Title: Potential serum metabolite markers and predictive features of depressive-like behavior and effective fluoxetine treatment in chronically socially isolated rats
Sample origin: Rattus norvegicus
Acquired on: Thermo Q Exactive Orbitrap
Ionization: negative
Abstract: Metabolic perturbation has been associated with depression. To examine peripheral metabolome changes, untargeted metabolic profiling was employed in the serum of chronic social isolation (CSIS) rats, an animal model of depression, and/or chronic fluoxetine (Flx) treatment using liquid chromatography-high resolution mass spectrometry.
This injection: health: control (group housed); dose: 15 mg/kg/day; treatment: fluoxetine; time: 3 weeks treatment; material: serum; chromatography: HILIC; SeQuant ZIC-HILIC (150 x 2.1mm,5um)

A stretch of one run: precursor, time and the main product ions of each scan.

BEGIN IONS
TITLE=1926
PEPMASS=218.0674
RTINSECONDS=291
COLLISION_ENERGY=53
89.0253 79
91.9761 89
94.0120 69
128.0366 100
169.2106 81
218.0661 85
END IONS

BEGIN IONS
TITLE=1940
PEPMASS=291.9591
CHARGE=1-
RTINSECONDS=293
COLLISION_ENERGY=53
65.0232 51
69.0287 62
73.8805 59
79.9580 100
80.9658 72
222.1258 72
244.8122 63
END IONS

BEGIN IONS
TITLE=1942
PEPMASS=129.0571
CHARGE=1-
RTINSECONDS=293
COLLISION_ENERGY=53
60.2602 71
62.6863 65
78.8828 88
81.9552 100
85.8818 91
END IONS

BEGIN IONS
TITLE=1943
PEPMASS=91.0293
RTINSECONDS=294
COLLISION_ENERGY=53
53.7930 34
59.8882 29
61.4998 30
63.1187 26
63.3222 24
71.5924 31
76.3487 32
78.5384 33
91.0295 100
END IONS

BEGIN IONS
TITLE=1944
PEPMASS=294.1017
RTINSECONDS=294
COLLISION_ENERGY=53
59.9699 9
74.9969 9
79.9577 100
80.9658 11
124.0091 15
294.1035 56
END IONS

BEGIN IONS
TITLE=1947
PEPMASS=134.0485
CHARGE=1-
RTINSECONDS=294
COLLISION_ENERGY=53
51.9091 23
54.3002 19
59.7836 21
62.2650 22
72.8651 23
87.8376 27
107.0379 37
123.7068 24
134.0487 100
END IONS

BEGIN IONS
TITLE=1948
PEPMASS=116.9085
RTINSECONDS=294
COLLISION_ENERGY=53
53.0459 30
71.0506 38
73.0295 69
79.9050 31
99.9267 100
END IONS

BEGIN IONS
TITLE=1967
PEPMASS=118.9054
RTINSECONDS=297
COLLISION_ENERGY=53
72.9933 100
75.0090 80
77.1035 22
END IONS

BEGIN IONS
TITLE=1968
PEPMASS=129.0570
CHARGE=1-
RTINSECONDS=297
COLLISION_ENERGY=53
58.0296 71
88.0411 100
106.0911 46
120.8716 47
END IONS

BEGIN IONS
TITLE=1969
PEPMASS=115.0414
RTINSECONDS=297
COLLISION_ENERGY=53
80.3176 71
86.3086 72
107.2118 99
113.0691 100
END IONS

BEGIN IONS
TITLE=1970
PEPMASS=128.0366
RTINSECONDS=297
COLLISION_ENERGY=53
54.7570 39
62.3869 42
69.5238 44
83.4377 51
86.1651 45
128.0372 100
END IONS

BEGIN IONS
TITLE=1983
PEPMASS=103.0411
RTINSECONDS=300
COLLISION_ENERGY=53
57.0345 56
58.9904 40
59.0137 89
73.0297 42
103.0411 100
END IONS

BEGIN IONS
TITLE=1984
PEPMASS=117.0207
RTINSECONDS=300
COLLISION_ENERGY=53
73.0297 100
91.9759 38
99.9268 87
END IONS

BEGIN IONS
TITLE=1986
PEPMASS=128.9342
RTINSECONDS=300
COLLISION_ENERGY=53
59.0397 100
64.2812 83
65.3699 76
74.2084 81
79.4285 92
85.2912 77
87.8282 75
END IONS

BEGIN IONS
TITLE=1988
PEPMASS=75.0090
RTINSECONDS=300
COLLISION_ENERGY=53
57.5006 40
65.6240 30
72.2774 36
75.0089 100
END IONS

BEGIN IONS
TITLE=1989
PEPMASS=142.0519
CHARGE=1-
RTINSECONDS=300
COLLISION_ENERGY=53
61.9953 28
73.8923 31
100.0414 100
105.0768 30
END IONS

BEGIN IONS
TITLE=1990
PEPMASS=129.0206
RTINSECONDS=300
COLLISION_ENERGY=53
56.4574 94
59.1944 87
82.2809 96
91.9750 99
105.8864 100
END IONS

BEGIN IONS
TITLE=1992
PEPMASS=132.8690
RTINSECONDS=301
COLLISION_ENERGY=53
51.3570 32
74.1656 38
81.8212 35
132.8689 100
END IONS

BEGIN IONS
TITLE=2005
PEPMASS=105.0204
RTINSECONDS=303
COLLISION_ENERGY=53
59.0137 20
72.9932 41
75.0089 29
105.0205 100
END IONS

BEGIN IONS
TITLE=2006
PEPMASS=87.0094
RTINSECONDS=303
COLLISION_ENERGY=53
50.1520 11
54.8879 10
69.2466 12
71.4135 14
80.3777 13
87.0092 100
END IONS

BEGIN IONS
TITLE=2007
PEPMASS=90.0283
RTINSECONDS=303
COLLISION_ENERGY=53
51.1101 4
53.6578 3
55.9475 4
64.9924 5
65.8584 4
66.6025 4
70.1195 4
90.0284 100
END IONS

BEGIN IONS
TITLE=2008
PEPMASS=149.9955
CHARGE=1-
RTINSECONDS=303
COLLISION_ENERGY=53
51.5404 63
52.2487 58
56.0651 64
66.2298 62
76.3318 64
99.3610 69
149.9959 100
END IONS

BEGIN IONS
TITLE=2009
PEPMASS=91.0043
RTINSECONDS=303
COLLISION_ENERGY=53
60.7033 86
71.1075 100
75.3919 98
75.6974 93
END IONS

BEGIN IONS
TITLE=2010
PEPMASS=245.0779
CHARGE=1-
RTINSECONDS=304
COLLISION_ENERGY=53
58.0296 76
84.0094 100
91.9765 61
155.0473 54
END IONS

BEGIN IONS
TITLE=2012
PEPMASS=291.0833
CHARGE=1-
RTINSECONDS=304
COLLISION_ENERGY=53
55.7041 68
56.0906 74
74.3627 88
110.0564 87
111.7861 84
127.2452 86
155.4749 100
END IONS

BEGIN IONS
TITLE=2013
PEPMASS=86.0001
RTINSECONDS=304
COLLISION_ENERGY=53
56.6810 19
56.8228 21
65.1442 21
83.1660 22
86.0002 100
END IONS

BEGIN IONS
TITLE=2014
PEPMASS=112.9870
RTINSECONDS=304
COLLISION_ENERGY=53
67.6877 19
68.6225 16
68.9957 100
70.0931 15
78.2349 21
END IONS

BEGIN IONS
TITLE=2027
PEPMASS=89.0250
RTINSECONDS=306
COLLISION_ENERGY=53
71.0139 3
87.0094 2
89.0251 100
END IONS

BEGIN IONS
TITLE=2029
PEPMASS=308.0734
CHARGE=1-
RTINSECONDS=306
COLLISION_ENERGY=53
61.9881 100
63.4515 28
65.2872 31
71.8106 29
91.9737 41
99.5578 35
END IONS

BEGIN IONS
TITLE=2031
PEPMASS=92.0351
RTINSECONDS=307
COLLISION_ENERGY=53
88.1788 53
92.0355 100
END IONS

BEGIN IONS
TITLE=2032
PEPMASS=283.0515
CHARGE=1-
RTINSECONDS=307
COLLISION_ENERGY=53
53.5213 72
64.7015 76
69.5408 69
70.0253 72
73.3679 75
100.6971 74
127.0486 76
164.6929 77
189.1356 100
END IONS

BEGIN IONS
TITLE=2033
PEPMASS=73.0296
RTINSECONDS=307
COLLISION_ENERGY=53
51.3032 25
53.4478 27
55.0789 25
55.7715 28
57.4213 27
73.0298 100
END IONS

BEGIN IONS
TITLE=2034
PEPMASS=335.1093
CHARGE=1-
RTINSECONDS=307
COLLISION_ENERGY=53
58.6849 34
59.2323 36
69.2249 53
74.4294 54
89.0250 100
110.4121 45
114.6178 46
127.7099 43
131.5890 45
138.2117 57
253.2877 49
END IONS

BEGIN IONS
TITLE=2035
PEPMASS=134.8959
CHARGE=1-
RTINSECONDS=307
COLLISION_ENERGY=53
50.0457 33
99.9269 47
124.9899 38
134.8963 100
END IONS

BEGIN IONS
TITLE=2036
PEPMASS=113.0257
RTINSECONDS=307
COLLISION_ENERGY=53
54.0491 23
68.9959 100
69.0347 52
70.9513 30
98.8611 29
END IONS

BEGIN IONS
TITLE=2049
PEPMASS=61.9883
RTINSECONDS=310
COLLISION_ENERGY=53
61.9884 100
END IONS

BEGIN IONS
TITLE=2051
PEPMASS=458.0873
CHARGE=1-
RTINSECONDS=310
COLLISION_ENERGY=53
52.0775 65
79.9578 100
81.9984 73
91.9748 99
102.9954 77
212.0045 84
228.8473 78
307.8354 83
END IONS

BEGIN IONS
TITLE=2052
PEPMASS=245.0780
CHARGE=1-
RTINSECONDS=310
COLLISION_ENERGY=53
61.6786 84
64.7709 75
77.1492 97
107.7028 100
113.0989 90
124.3407 99
206.0783 97
215.3067 94
END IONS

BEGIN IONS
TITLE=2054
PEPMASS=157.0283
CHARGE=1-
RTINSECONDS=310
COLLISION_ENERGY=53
52.4698 71
91.9777 100
98.3034 83
END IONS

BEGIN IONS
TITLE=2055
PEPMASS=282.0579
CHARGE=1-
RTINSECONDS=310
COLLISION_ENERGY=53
51.9771 63
58.9966 65
130.0841 84
175.0288 100
END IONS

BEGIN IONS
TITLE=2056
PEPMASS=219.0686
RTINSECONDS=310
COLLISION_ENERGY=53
89.0252 45
91.9754 33
115.0222 75
130.9912 28
169.1729 27
219.0689 100
END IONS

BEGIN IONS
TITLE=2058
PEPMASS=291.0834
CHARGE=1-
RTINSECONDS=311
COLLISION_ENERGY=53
66.9209 66
79.9577 100
81.1350 61
88.6082 62
91.9751 90
END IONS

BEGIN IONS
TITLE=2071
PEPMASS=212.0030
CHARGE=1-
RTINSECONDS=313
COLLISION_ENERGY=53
58.8970 2
68.9263 2
79.9578 100
80.9656 14
91.9765 2
92.0518 2
104.0516 11
122.9313 2
131.0390 35
132.0468 90
167.9237 2
186.8798 2
212.0031 57
END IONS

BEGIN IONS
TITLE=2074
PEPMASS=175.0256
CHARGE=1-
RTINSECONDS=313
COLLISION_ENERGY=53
87.0095 85
88.0128 89
91.9749 100
99.9439 75
140.1008 63
END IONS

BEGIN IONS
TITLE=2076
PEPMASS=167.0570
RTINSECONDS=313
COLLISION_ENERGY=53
64.3582 93
85.3412 90
87.5243 89
128.5891 87
133.6308 84
153.1853 100
161.7256 93
END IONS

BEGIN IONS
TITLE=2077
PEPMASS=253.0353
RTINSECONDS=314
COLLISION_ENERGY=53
54.1560 80
58.6585 83
61.8402 88
81.0131 85
81.5167 89
93.8417 94
117.2587 100
185.4654 91
END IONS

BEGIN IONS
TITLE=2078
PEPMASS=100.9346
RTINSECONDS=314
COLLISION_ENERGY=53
53.3054 76
53.6262 68
57.1134 77
64.4203 79
81.8703 79
98.4637 79
100.9344 100
END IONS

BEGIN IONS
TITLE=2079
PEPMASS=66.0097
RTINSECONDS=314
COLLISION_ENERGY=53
56.0817 4
57.8414 4
61.1765 5
63.2826 4
66.0098 100
END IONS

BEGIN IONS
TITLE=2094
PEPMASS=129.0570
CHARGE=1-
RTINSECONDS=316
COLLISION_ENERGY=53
92.8250 75
103.2590 100
END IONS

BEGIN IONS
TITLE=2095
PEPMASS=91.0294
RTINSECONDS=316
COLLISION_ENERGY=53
54.6559 22
55.5177 23
61.7005 19
68.6096 24
74.4758 21
87.6457 22
91.0296 100
END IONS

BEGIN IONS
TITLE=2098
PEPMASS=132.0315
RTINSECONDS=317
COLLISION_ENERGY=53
53.2842 78
57.1537 91
64.2148 90
66.7053 73
77.4157 100
102.8975 95
126.5946 93
END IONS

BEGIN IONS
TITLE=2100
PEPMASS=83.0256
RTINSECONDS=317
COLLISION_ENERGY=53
55.1855 38
72.5662 35
73.6026 37
83.0254 100
END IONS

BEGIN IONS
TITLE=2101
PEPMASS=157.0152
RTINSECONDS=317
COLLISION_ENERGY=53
51.1008 68
56.5794 61
69.0348 100
82.1495 69
84.2746 73
95.2006 69
99.3458 73
112.7313 75
124.2829 70
140.8475 84
150.5153 88
END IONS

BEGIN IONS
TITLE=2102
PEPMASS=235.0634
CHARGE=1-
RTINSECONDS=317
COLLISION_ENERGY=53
54.9373 48
55.0297 46
91.9778 70
106.1213 53
120.8393 66
202.9998 73
235.0644 100
END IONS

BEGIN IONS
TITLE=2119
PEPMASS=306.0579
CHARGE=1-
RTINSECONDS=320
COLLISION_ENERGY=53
61.9883 100
68.8835 19
70.9356 19
91.9762 34
135.0264 23
184.1831 22
212.1224 22
END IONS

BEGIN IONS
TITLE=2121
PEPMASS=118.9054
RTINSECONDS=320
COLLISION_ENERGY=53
72.9933 100
73.0296 41
75.0091 83
79.0819 25
END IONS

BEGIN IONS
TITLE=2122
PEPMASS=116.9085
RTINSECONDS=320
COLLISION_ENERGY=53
73.0297 39
74.9293 27
80.0195 23
99.9268 100
END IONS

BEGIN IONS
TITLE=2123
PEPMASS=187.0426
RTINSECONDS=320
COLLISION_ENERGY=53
58.0296 100
91.9735 20
115.0223 66
125.0735 46
127.0526 35
128.0374 13
145.0634 39
187.0433 76
END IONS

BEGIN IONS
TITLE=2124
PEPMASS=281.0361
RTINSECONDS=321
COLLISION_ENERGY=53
68.1552 57
70.3628 49
74.9925 55
80.3881 53
87.0138 66
91.9761 100
122.4407 62
124.7334 62
138.5911 80
198.3377 57
END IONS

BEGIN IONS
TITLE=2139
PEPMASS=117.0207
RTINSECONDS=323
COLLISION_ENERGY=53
55.9238 21
65.8982 17
73.0298 94
90.0875 21
99.9268 100
END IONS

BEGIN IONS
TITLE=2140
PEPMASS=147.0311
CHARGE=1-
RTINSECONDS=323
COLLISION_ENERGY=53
71.0137 71
75.0087 52
89.0250 100
91.9745 63
END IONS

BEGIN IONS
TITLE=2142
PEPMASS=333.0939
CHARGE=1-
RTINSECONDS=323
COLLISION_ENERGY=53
57.2475 19
57.7234 19
77.1905 18
89.0250 100
91.9748 28
125.5072 21
208.4924 21
END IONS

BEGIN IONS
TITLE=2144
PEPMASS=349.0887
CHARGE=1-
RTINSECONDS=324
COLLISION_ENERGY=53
83.0242 45
91.9753 100
105.0208 85
203.0095 53
210.1765 53
END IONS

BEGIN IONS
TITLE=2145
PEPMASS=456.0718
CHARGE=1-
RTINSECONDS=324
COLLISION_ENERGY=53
61.0360 55
79.9578 44
80.0254 43
91.9730 100
132.0470 52
204.9581 53
212.0034 58
250.9276 48
270.1156 60
300.0758 45
360.0529 63
389.2770 67
END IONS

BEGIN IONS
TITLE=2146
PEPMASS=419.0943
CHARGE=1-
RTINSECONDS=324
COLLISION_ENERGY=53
50.9268 41
76.0682 47
91.9748 100
106.9514 42
314.2107 63
END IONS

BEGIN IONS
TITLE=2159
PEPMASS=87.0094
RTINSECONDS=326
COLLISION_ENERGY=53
87.0095 100
END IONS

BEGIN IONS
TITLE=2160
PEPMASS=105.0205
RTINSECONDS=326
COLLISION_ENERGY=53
59.0138 14
69.0845 2
72.9933 39
75.0090 35
105.0206 100
END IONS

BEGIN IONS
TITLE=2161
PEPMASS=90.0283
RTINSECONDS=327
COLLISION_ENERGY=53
56.2900 4
63.6858 4
70.2270 4
90.0284 100
END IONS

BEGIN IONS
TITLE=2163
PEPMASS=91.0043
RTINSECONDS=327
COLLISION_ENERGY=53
75.0306 100
END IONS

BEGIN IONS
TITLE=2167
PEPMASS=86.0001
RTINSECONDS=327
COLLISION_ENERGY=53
65.6458 13
77.4771 19
79.5370 16
86.0003 100
END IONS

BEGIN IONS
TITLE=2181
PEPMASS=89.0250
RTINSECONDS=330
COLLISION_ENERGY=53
71.0140 3
87.0094 1
89.0251 100
END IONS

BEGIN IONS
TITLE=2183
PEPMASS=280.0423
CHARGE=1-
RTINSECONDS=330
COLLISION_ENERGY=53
54.9126 68
85.1110 86
91.9744 100
95.1324 100
END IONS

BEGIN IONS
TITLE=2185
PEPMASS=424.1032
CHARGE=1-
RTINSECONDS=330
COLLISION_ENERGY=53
79.9577 100
91.9745 56
92.0110 21
127.0430 27
180.0351 56
275.3445 30
END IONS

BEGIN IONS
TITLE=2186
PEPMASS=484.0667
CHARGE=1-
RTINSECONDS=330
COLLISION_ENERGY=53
91.9768 67
157.0538 41
159.0340 100
160.0415 85
239.9948 47
368.9463 51
456.0793 43
END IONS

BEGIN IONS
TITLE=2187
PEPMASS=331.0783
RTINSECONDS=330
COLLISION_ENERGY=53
87.0090 71
91.9724 72
91.9772 100
138.0074 60
159.9662 62
169.1519 65
208.0591 60
314.8350 89
END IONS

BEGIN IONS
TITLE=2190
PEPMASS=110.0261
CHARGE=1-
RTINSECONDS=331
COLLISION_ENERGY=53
66.2641 48
70.3826 49
82.0305 83
86.3174 64
96.5628 53
101.3306 44
105.7563 54
110.0264 100
END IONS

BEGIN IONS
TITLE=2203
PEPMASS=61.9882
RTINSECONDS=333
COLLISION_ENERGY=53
61.9883 100
END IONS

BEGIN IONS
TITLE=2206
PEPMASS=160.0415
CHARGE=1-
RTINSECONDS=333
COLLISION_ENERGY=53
91.9727 6
131.0389 16
132.0467 11
160.0416 100
END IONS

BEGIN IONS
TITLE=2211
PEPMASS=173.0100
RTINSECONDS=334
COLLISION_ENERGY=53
58.7948 37
59.5890 41
79.0189 38
85.0301 100
95.5404 41
99.7821 38
END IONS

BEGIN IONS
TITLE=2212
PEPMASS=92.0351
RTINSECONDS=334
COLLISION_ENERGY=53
57.5981 31
71.3017 30
78.6841 33
84.6698 32
88.0840 32
92.0353 100
END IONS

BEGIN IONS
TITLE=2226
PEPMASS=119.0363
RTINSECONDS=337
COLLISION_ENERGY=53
67.0985 9
72.9933 42
75.0090 26
89.0763 9
119.0365 100
END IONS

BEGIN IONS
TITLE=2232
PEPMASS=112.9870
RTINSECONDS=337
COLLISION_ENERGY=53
54.1693 17
68.9958 100
69.0349 23
83.4275 20
83.6036 22
100.3720 21
END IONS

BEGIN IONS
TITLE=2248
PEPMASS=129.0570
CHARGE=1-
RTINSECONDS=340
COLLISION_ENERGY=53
55.0262 39
55.0744 45
78.9919 48
85.0299 100
91.9756 57
114.9009 44
END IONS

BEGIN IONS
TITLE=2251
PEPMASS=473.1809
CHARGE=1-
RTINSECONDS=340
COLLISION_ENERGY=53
58.0530 14
79.9577 100
91.9759 17
106.9819 21
122.9369 17
122.9466 18
161.8620 18
180.0344 81
END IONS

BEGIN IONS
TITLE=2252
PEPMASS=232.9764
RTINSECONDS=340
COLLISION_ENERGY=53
91.0009 6
91.0203 6
96.9612 5
108.0231 39
109.0308 100
149.9224 6
151.0415 7
153.0203 47
154.1249 7
232.9758 11
END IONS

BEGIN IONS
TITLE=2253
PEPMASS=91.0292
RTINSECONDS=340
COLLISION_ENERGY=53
50.2899 21
55.3891 20
91.0294 100
END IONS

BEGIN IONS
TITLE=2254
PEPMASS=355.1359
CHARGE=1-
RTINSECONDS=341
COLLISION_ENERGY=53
50.8689 14
59.2271 15
61.9883 100
65.3818 17
66.0905 16
68.4056 18
73.4333 17
91.9747 31
116.4272 19
173.5788 22
317.5851 20
END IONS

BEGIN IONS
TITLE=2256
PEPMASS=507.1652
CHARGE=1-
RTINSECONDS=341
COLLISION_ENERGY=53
79.9578 100
91.9747 56
180.0343 94
350.7512 25
450.0972 20
END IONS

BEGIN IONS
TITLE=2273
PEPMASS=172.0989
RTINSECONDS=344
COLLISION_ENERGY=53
53.3343 46
60.1147 52
73.8719 50
81.1718 51
91.9737 93
110.0988 100
112.4450 48
115.0778 87
124.3906 48
156.2167 48
167.7212 48
END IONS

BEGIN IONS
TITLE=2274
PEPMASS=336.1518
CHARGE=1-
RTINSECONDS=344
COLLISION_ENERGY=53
59.0137 70
77.8781 31
91.9759 100
152.9865 32
153.1071 43
216.1100 78
END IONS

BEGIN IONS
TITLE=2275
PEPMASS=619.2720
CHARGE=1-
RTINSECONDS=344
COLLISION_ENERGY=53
91.9756 100
107.9538 53
116.9126 54
150.0521 56
281.1351 63
END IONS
